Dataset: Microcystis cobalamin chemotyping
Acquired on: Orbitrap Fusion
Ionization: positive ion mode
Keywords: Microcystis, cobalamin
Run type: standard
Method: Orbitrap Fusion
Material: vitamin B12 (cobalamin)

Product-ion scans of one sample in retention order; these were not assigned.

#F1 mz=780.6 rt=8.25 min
147.0 Th, 0.368
184.1 Th, 0.056
465.2 Th, 0.028
575.5 Th, 0.240
591.5 Th, 0.027
597.5 Th, 0.854
721.5 Th, 0.702
780.5 Th, 1.000

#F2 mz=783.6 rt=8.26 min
125.0 Th, 0.020
184.1 Th, 1.000
185.1 Th, 0.124
783.6 Th, 0.182

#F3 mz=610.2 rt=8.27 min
73.0 Th, 0.103
91.1 Th, 0.142
149.0 Th, 0.045
167.1 Th, 0.099
221.1 Th, 0.058
239.1 Th, 0.306
281.1 Th, 0.023
285.0 Th, 0.217
299.1 Th, 0.247
345.0 Th, 0.037
355.1 Th, 1.000
371.1 Th, 0.024
373.1 Th, 0.047
401.0 Th, 0.033
415.0 Th, 0.076
419.0 Th, 0.079
489.1 Th, 0.022

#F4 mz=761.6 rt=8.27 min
125.0 Th, 0.021
184.1 Th, 1.000
185.1 Th, 0.229
186.1 Th, 0.131
223.1 Th, 0.022
299.1 Th, 0.022
355.1 Th, 0.052
356.1 Th, 0.041
761.6 Th, 0.177

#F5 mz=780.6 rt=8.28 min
147.0 Th, 0.384
184.1 Th, 0.056
465.2 Th, 0.028
575.5 Th, 0.237
591.5 Th, 0.026
597.5 Th, 0.889
721.5 Th, 0.697
780.5 Th, 1.000

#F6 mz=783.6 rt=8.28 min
184.1 Th, 1.000
185.1 Th, 0.131
783.6 Th, 0.183

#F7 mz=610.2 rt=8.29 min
73.0 Th, 0.111
91.1 Th, 0.133
149.0 Th, 0.046
167.1 Th, 0.095
221.1 Th, 0.062
239.1 Th, 0.295
285.0 Th, 0.230
299.1 Th, 0.249
345.0 Th, 0.037
355.1 Th, 1.000
371.1 Th, 0.023
373.1 Th, 0.052
401.0 Th, 0.027
415.0 Th, 0.066
419.0 Th, 0.075

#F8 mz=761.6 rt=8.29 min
125.0 Th, 0.022
184.1 Th, 1.000
185.1 Th, 0.221
186.1 Th, 0.117
223.1 Th, 0.022
299.1 Th, 0.023
355.1 Th, 0.042
356.1 Th, 0.040
761.6 Th, 0.175

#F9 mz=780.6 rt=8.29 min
147.0 Th, 0.351
184.1 Th, 0.048
465.2 Th, 0.030
575.5 Th, 0.220
591.5 Th, 0.023
597.5 Th, 0.870
721.5 Th, 0.646
780.5 Th, 1.000

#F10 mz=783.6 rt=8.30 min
184.1 Th, 1.000
185.1 Th, 0.123
783.6 Th, 0.193

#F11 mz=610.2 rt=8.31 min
73.0 Th, 0.109
91.1 Th, 0.130
149.0 Th, 0.040
167.1 Th, 0.094
221.1 Th, 0.062
239.1 Th, 0.294
269.0 Th, 0.021
285.0 Th, 0.200
299.1 Th, 0.238
345.0 Th, 0.035
355.1 Th, 1.000
371.1 Th, 0.021
373.1 Th, 0.055
401.0 Th, 0.028
415.0 Th, 0.070
419.0 Th, 0.080
489.1 Th, 0.026

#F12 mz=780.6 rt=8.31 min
147.0 Th, 0.394
184.1 Th, 0.051
465.2 Th, 0.028
575.5 Th, 0.222
591.5 Th, 0.027
597.5 Th, 0.866
721.5 Th, 0.705
780.5 Th, 1.000

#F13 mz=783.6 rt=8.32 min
184.1 Th, 1.000
185.1 Th, 0.132
783.6 Th, 0.185

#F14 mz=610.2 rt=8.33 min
73.0 Th, 0.111
91.1 Th, 0.131
149.0 Th, 0.041
167.1 Th, 0.092
221.1 Th, 0.058
239.1 Th, 0.295
269.0 Th, 0.021
281.1 Th, 0.025
285.0 Th, 0.204
299.1 Th, 0.257
345.0 Th, 0.035
355.1 Th, 1.000
371.1 Th, 0.021
373.1 Th, 0.045
401.0 Th, 0.027
415.0 Th, 0.067
419.0 Th, 0.072
489.1 Th, 0.021

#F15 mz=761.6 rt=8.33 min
184.1 Th, 1.000
185.1 Th, 0.226
186.1 Th, 0.117
223.1 Th, 0.021
299.1 Th, 0.024
355.1 Th, 0.043
356.1 Th, 0.041
761.6 Th, 0.175

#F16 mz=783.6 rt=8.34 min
125.0 Th, 0.020
184.1 Th, 1.000
185.1 Th, 0.137
783.6 Th, 0.194

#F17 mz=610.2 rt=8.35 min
73.0 Th, 0.108
91.1 Th, 0.136
149.0 Th, 0.051
167.1 Th, 0.094
221.1 Th, 0.067
225.0 Th, 0.021
239.1 Th, 0.312
281.1 Th, 0.027
285.0 Th, 0.214
299.1 Th, 0.261
345.0 Th, 0.034
355.1 Th, 1.000
371.1 Th, 0.023
373.1 Th, 0.049
401.0 Th, 0.026
415.0 Th, 0.068
419.0 Th, 0.071
489.1 Th, 0.021

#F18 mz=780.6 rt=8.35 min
147.0 Th, 0.393
184.1 Th, 0.044
465.2 Th, 0.031
575.5 Th, 0.240
597.5 Th, 0.927
721.5 Th, 0.691
780.5 Th, 1.000

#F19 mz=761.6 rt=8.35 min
125.0 Th, 0.022
184.1 Th, 1.000
185.1 Th, 0.244
186.1 Th, 0.131
355.1 Th, 0.049
356.1 Th, 0.041
761.6 Th, 0.177

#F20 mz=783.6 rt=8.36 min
184.1 Th, 1.000
185.1 Th, 0.127
783.6 Th, 0.195

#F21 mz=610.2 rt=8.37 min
73.0 Th, 0.107
91.1 Th, 0.135
149.0 Th, 0.036
167.1 Th, 0.099
221.1 Th, 0.066
239.1 Th, 0.321
269.0 Th, 0.021
281.1 Th, 0.021
285.0 Th, 0.225
299.1 Th, 0.260
345.0 Th, 0.042
355.1 Th, 1.000
371.1 Th, 0.024
373.1 Th, 0.055
401.0 Th, 0.026
415.0 Th, 0.073
419.0 Th, 0.081
489.1 Th, 0.021
610.2 Th, 0.022

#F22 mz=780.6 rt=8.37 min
147.0 Th, 0.365
184.1 Th, 0.037
465.2 Th, 0.029
575.5 Th, 0.222
597.5 Th, 0.886
721.5 Th, 0.675
780.6 Th, 1.000

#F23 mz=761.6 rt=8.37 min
184.1 Th, 1.000
185.1 Th, 0.247
186.1 Th, 0.132
299.1 Th, 0.021
355.1 Th, 0.042
356.1 Th, 0.037
761.6 Th, 0.174

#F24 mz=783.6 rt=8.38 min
184.1 Th, 1.000
185.1 Th, 0.130
783.6 Th, 0.197

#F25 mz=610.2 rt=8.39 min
73.0 Th, 0.096
91.1 Th, 0.140
149.0 Th, 0.042
167.1 Th, 0.092
221.1 Th, 0.063
239.1 Th, 0.307
269.0 Th, 0.020
285.0 Th, 0.208
299.1 Th, 0.266
345.0 Th, 0.037
355.1 Th, 1.000
371.1 Th, 0.029
373.1 Th, 0.050
401.0 Th, 0.030
415.0 Th, 0.066
419.0 Th, 0.079
489.1 Th, 0.021

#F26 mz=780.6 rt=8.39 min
147.0 Th, 0.353
184.1 Th, 0.026
465.2 Th, 0.028
575.5 Th, 0.228
597.5 Th, 0.841
721.5 Th, 0.651
780.6 Th, 1.000

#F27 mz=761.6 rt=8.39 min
184.1 Th, 1.000
185.1 Th, 0.245
186.1 Th, 0.132
355.1 Th, 0.033
356.1 Th, 0.029
761.6 Th, 0.186

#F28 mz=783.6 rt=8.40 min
184.1 Th, 1.000
185.1 Th, 0.123
724.5 Th, 0.020
783.6 Th, 0.227

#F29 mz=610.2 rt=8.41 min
73.0 Th, 0.106
91.1 Th, 0.156
149.0 Th, 0.039
167.1 Th, 0.109
221.1 Th, 0.062
239.1 Th, 0.308
269.0 Th, 0.023
285.0 Th, 0.220
299.1 Th, 0.264
345.0 Th, 0.032
355.1 Th, 1.000
371.1 Th, 0.024
373.1 Th, 0.053
401.0 Th, 0.025
415.0 Th, 0.066
419.0 Th, 0.079

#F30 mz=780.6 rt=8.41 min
147.0 Th, 0.381
184.1 Th, 0.026
465.2 Th, 0.035
575.5 Th, 0.238
597.5 Th, 0.903
721.5 Th, 0.707
780.6 Th, 1.000

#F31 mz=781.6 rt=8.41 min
147.0 Th, 0.369
148.0 Th, 0.018
184.1 Th, 0.026
465.2 Th, 0.017
466.2 Th, 0.022
575.5 Th, 0.033
576.5 Th, 0.184
597.5 Th, 0.098
598.5 Th, 0.667
670.4 Th, 0.015
704.0 Th, 0.017
721.5 Th, 0.057
722.5 Th, 0.619
746.2 Th, 0.022
762.0 Th, 0.015
781.6 Th, 1.000

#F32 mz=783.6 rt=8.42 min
125.0 Th, 0.020
184.1 Th, 1.000
185.1 Th, 0.155
783.6 Th, 0.218

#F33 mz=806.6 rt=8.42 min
60.2 Th, 0.030
64.4 Th, 0.030
68.4 Th, 0.029
71.9 Th, 0.029
81.1 Th, 0.034
82.9 Th, 0.036
86.1 Th, 0.380
103.9 Th, 0.032
147.0 Th, 1.000
196.4 Th, 0.030
212.6 Th, 0.032
259.8 Th, 0.038
281.7 Th, 0.030
294.2 Th, 0.031
426.3 Th, 0.032
428.9 Th, 0.038
567.5 Th, 0.034
601.5 Th, 0.224
623.5 Th, 0.770
746.2 Th, 0.062
747.5 Th, 0.307
806.6 Th, 0.239

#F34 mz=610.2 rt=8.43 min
73.0 Th, 0.096
91.1 Th, 0.161
149.0 Th, 0.037
167.1 Th, 0.113
221.1 Th, 0.056
239.1 Th, 0.315
285.0 Th, 0.218
299.1 Th, 0.265
345.0 Th, 0.035
355.1 Th, 1.000
373.1 Th, 0.057
401.0 Th, 0.028
415.0 Th, 0.073
419.0 Th, 0.071

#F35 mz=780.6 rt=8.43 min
147.0 Th, 0.388
184.1 Th, 0.022
465.2 Th, 0.037
575.5 Th, 0.204
597.5 Th, 0.858
721.5 Th, 0.655
747.2 Th, 0.021
780.6 Th, 1.000

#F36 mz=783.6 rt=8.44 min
125.0 Th, 0.022
184.1 Th, 1.000
185.1 Th, 0.114
600.5 Th, 0.021
783.6 Th, 0.220

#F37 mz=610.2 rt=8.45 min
73.0 Th, 0.091
91.1 Th, 0.167
149.0 Th, 0.040
167.1 Th, 0.105
221.1 Th, 0.063
225.0 Th, 0.025
239.1 Th, 0.316
281.1 Th, 0.025
285.0 Th, 0.226
299.1 Th, 0.264
345.0 Th, 0.032
355.1 Th, 1.000
371.1 Th, 0.021
373.1 Th, 0.067
401.0 Th, 0.025
415.0 Th, 0.069
419.0 Th, 0.087
489.1 Th, 0.023
610.2 Th, 0.021

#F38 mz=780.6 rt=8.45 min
147.0 Th, 0.348
184.1 Th, 0.022
273.6 Th, 0.020
363.1 Th, 0.023
376.6 Th, 0.018
390.1 Th, 0.021
575.5 Th, 0.211
597.5 Th, 0.862
721.5 Th, 0.639
747.2 Th, 0.046
780.6 Th, 1.000

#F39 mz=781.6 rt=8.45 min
118.1 Th, 0.031
125.0 Th, 0.031
147.0 Th, 0.409
180.6 Th, 0.033
183.9 Th, 0.045
254.9 Th, 0.047
335.4 Th, 0.061
518.0 Th, 0.063
549.3 Th, 0.059
576.5 Th, 0.208
597.5 Th, 0.082
598.5 Th, 0.902
667.1 Th, 0.052
721.5 Th, 0.078
722.5 Th, 0.645
746.3 Th, 0.085
781.6 Th, 1.000

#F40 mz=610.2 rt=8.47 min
73.0 Th, 0.082
91.1 Th, 0.156
114.1 Th, 0.021
149.0 Th, 0.034
167.1 Th, 0.118
221.1 Th, 0.056
239.1 Th, 0.315
285.0 Th, 0.214
299.1 Th, 0.272
345.0 Th, 0.037
355.1 Th, 1.000
371.1 Th, 0.023
373.1 Th, 0.060
401.0 Th, 0.025
415.0 Th, 0.071
419.0 Th, 0.081
489.1 Th, 0.022

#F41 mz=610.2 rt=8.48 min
73.0 Th, 0.075
91.1 Th, 0.170
149.0 Th, 0.035
167.1 Th, 0.100
221.1 Th, 0.059
239.1 Th, 0.305
269.0 Th, 0.021
281.1 Th, 0.020
285.0 Th, 0.219
299.1 Th, 0.259
345.0 Th, 0.033
355.1 Th, 1.000
371.1 Th, 0.022
373.1 Th, 0.069
401.0 Th, 0.023
415.0 Th, 0.067
419.0 Th, 0.092

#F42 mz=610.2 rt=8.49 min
73.0 Th, 0.062
91.1 Th, 0.168
149.0 Th, 0.032
167.1 Th, 0.104
221.1 Th, 0.061
225.0 Th, 0.022
239.1 Th, 0.313
281.1 Th, 0.021
285.0 Th, 0.203
299.1 Th, 0.244
345.0 Th, 0.035
355.1 Th, 1.000
371.1 Th, 0.029
373.1 Th, 0.074
401.0 Th, 0.020
415.0 Th, 0.065
419.0 Th, 0.077
489.1 Th, 0.023
610.2 Th, 0.020

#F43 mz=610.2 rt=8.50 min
73.0 Th, 0.077
91.1 Th, 0.172
149.0 Th, 0.037
167.1 Th, 0.116
221.1 Th, 0.056
225.0 Th, 0.020
239.1 Th, 0.312
281.1 Th, 0.023
285.0 Th, 0.222
299.1 Th, 0.255
345.0 Th, 0.037
355.1 Th, 1.000
371.1 Th, 0.021
373.1 Th, 0.072
415.0 Th, 0.074
419.0 Th, 0.085

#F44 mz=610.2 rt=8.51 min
73.0 Th, 0.067
91.1 Th, 0.172
149.0 Th, 0.030
167.1 Th, 0.111
221.1 Th, 0.064
239.1 Th, 0.311
281.1 Th, 0.021
285.0 Th, 0.215
299.1 Th, 0.248
345.0 Th, 0.037
355.1 Th, 1.000
371.1 Th, 0.023
373.1 Th, 0.070
401.0 Th, 0.021
415.0 Th, 0.071
419.0 Th, 0.087
610.2 Th, 0.022

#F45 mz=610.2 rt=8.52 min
73.0 Th, 0.072
91.1 Th, 0.180
149.0 Th, 0.035
167.1 Th, 0.116
221.1 Th, 0.062
239.1 Th, 0.308
281.1 Th, 0.020
285.0 Th, 0.216
299.1 Th, 0.265
345.0 Th, 0.035
355.1 Th, 1.000
371.1 Th, 0.024
373.1 Th, 0.076
415.0 Th, 0.072
419.0 Th, 0.084
489.1 Th, 0.021
610.2 Th, 0.020

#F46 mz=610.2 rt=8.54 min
73.0 Th, 0.074
91.1 Th, 0.182
149.0 Th, 0.034
167.1 Th, 0.114
221.1 Th, 0.064
225.0 Th, 0.021
239.1 Th, 0.324
269.0 Th, 0.022
281.1 Th, 0.025
285.0 Th, 0.223
299.1 Th, 0.268
345.0 Th, 0.039
355.1 Th, 1.000
371.1 Th, 0.022
373.1 Th, 0.081
401.0 Th, 0.022
415.0 Th, 0.078
419.0 Th, 0.087
489.1 Th, 0.021
610.2 Th, 0.022

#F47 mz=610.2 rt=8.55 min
73.0 Th, 0.072
91.1 Th, 0.176
149.0 Th, 0.036
167.1 Th, 0.113
221.1 Th, 0.062
239.1 Th, 0.326
281.1 Th, 0.022
285.0 Th, 0.195
299.1 Th, 0.271
303.0 Th, 0.021
345.0 Th, 0.035
355.1 Th, 1.000
371.1 Th, 0.022
373.1 Th, 0.081
401.0 Th, 0.023
415.0 Th, 0.078
419.0 Th, 0.084
489.1 Th, 0.022

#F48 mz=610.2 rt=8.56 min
73.0 Th, 0.076
91.1 Th, 0.159
149.0 Th, 0.034
167.1 Th, 0.110
221.1 Th, 0.062
239.1 Th, 0.333
281.1 Th, 0.021
285.0 Th, 0.222
299.1 Th, 0.260
345.0 Th, 0.032
355.1 Th, 1.000
371.1 Th, 0.025
373.1 Th, 0.087
401.0 Th, 0.024
415.0 Th, 0.072
419.0 Th, 0.081
489.1 Th, 0.020
610.2 Th, 0.021

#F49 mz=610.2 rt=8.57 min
73.0 Th, 0.076
91.1 Th, 0.211
149.0 Th, 0.032
167.1 Th, 0.106
221.1 Th, 0.059
239.1 Th, 0.312
269.0 Th, 0.020
281.1 Th, 0.022
285.0 Th, 0.236
299.1 Th, 0.272
345.0 Th, 0.037
355.1 Th, 1.000
373.1 Th, 0.077
401.0 Th, 0.026
415.0 Th, 0.070
419.0 Th, 0.090
489.1 Th, 0.024

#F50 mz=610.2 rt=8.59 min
73.0 Th, 0.075
91.1 Th, 0.199
149.0 Th, 0.030
167.1 Th, 0.111
221.1 Th, 0.059
239.1 Th, 0.341
285.0 Th, 0.232
299.1 Th, 0.256
345.0 Th, 0.043
355.1 Th, 1.000
371.1 Th, 0.023
373.1 Th, 0.073
401.0 Th, 0.023
415.0 Th, 0.068
419.0 Th, 0.088
489.1 Th, 0.025
610.2 Th, 0.020

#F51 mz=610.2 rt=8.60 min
73.0 Th, 0.073
91.1 Th, 0.169
149.0 Th, 0.027
167.1 Th, 0.110
221.1 Th, 0.058
239.1 Th, 0.303
281.1 Th, 0.021
285.0 Th, 0.211
299.1 Th, 0.267
345.0 Th, 0.037
355.1 Th, 1.000
373.1 Th, 0.075
415.0 Th, 0.064
419.0 Th, 0.089
489.1 Th, 0.025

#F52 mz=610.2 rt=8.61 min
73.0 Th, 0.071
91.1 Th, 0.183
149.0 Th, 0.037
167.1 Th, 0.118
221.1 Th, 0.056
239.1 Th, 0.322
269.0 Th, 0.023
285.0 Th, 0.228
299.1 Th, 0.249
345.0 Th, 0.037
355.1 Th, 1.000
371.1 Th, 0.027
373.1 Th, 0.075
401.0 Th, 0.020
415.0 Th, 0.070
419.0 Th, 0.086

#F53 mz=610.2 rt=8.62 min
73.0 Th, 0.069
91.1 Th, 0.175
149.0 Th, 0.036
167.1 Th, 0.113
221.1 Th, 0.063
239.1 Th, 0.321
269.0 Th, 0.023
281.1 Th, 0.021
285.0 Th, 0.216
299.1 Th, 0.264
303.0 Th, 0.021
345.0 Th, 0.042
355.1 Th, 1.000
371.1 Th, 0.023
373.1 Th, 0.078
415.0 Th, 0.068
419.0 Th, 0.081
489.1 Th, 0.021

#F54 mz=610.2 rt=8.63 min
73.0 Th, 0.073
91.1 Th, 0.184
149.0 Th, 0.034
167.1 Th, 0.103
221.1 Th, 0.056
239.1 Th, 0.329
269.0 Th, 0.020
285.0 Th, 0.215
299.1 Th, 0.272
345.0 Th, 0.039
355.1 Th, 1.000
371.1 Th, 0.022
373.1 Th, 0.073
415.0 Th, 0.069
419.0 Th, 0.084
489.1 Th, 0.023

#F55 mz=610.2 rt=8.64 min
73.0 Th, 0.074
91.1 Th, 0.182
149.0 Th, 0.031
167.1 Th, 0.114
221.1 Th, 0.061
239.1 Th, 0.315
269.0 Th, 0.020
281.1 Th, 0.022
285.0 Th, 0.213
299.1 Th, 0.269
303.0 Th, 0.022
345.0 Th, 0.034
355.1 Th, 1.000
373.1 Th, 0.078
415.0 Th, 0.069
419.0 Th, 0.083
489.1 Th, 0.024

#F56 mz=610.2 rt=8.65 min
73.0 Th, 0.068
91.1 Th, 0.183
149.0 Th, 0.033
167.1 Th, 0.118
221.1 Th, 0.063
225.0 Th, 0.020
239.1 Th, 0.319
281.1 Th, 0.022
285.0 Th, 0.219
299.1 Th, 0.275
345.0 Th, 0.037
355.1 Th, 1.000
371.1 Th, 0.022
373.1 Th, 0.081
401.0 Th, 0.020
415.0 Th, 0.076
419.0 Th, 0.080
489.1 Th, 0.023
610.2 Th, 0.025

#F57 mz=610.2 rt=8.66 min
73.0 Th, 0.083
91.1 Th, 0.197
149.0 Th, 0.037
167.1 Th, 0.118
221.1 Th, 0.064
239.1 Th, 0.317
281.1 Th, 0.020
285.0 Th, 0.219
299.1 Th, 0.268
345.0 Th, 0.040
355.1 Th, 1.000
371.1 Th, 0.024
373.1 Th, 0.078
401.0 Th, 0.020
415.0 Th, 0.070
419.0 Th, 0.093

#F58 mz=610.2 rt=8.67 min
73.0 Th, 0.066
91.1 Th, 0.185
149.0 Th, 0.034
167.1 Th, 0.103
221.1 Th, 0.061
239.1 Th, 0.313
281.1 Th, 0.020
285.0 Th, 0.225
299.1 Th, 0.248
345.0 Th, 0.032
355.1 Th, 1.000
371.1 Th, 0.024
373.1 Th, 0.078
401.0 Th, 0.020
415.0 Th, 0.065
419.0 Th, 0.085
489.1 Th, 0.025

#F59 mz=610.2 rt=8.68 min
73.0 Th, 0.073
91.1 Th, 0.193
149.0 Th, 0.032
167.1 Th, 0.123
221.1 Th, 0.059
239.1 Th, 0.313
269.0 Th, 0.023
285.0 Th, 0.219
299.1 Th, 0.260
303.0 Th, 0.021
345.0 Th, 0.042
355.1 Th, 1.000
371.1 Th, 0.022
373.1 Th, 0.081
401.0 Th, 0.021
415.0 Th, 0.069
419.0 Th, 0.082
489.1 Th, 0.024

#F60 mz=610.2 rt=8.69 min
73.0 Th, 0.081
91.1 Th, 0.192
149.0 Th, 0.040
167.1 Th, 0.112
221.1 Th, 0.058
239.1 Th, 0.341
281.1 Th, 0.023
285.0 Th, 0.215
299.1 Th, 0.252
345.0 Th, 0.043
355.1 Th, 1.000
371.1 Th, 0.023
373.1 Th, 0.073
401.0 Th, 0.021
415.0 Th, 0.067
419.0 Th, 0.090
489.1 Th, 0.023
